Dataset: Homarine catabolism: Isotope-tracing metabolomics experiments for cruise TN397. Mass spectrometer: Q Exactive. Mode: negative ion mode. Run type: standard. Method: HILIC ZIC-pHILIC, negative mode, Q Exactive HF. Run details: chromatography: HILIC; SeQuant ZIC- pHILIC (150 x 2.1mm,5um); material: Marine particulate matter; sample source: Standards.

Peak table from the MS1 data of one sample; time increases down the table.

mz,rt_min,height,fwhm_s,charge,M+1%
114.9349,9.35,4.1e4,21,-,-
138.0187,9.37,1.0e5,31,-,-
414.1446,9.37,8.4e4,9,-,-
98.0348,9.37,5.4e4,6,-,-
407.1198,9.38,3.5e5,6,1,26
99.0076,9.38,3.3e5,9,-,-
225.0379,9.38,1.6e5,9,-,-
116.0705,9.38,1.3e5,6,-,-
94.9306,9.38,8.1e4,5,-,-
171.1383,9.38,7.7e4,18,-,-
138.0299,9.38,4.6e4,11,-,-
266.0520,9.40,2.6e5,12,-,-
108.0311,9.40,1.6e5,8,-,-
61.9695,9.40,6.2e4,6,-,-
123.9953,9.40,4.2e4,19,-,-
61.1148,9.41,2.4e5,10,-,-
217.0715,9.41,1.4e5,10,-,-
101.5250,9.41,8.5e4,6,-,-
302.9816,9.41,8.3e4,10,-,-
184.0621,9.41,4.1e4,5,-,-
189.0764,9.44,4.5e5,8,1,9
94.0336,9.44,3.1e5,7,-,-
182.0428,9.47,1.3e5,9,-,-
61.0057,9.47,6.9e4,14,-,-
94.9624,9.47,3.8e4,8,-,-
122.0349,9.50,2.4e5,9,-,-
76.0028,9.50,1.0e5,9,-,-
371.1495,9.50,7.3e4,8,-,-
84.0272,9.50,3.9e4,9,-,-
334.0271,9.52,2.0e5,8,-,-
135.9441,9.52,1.9e5,42,-,-
61.0271,9.52,1.3e5,16,-,-
77.9684,9.52,1.1e5,8,-,-
68.0242,9.52,5.8e4,8,-,-
190.0728,9.52,5.7e4,6,-,-
239.1400,9.55,5.0e4,13,-,-
229.0714,9.56,5.4e4,12,-,-
91.0389,9.61,4.2e4,4,-,-
61.0040,9.64,6.0e4,7,-,-
292.0166,9.66,8.3e4,17,-,-
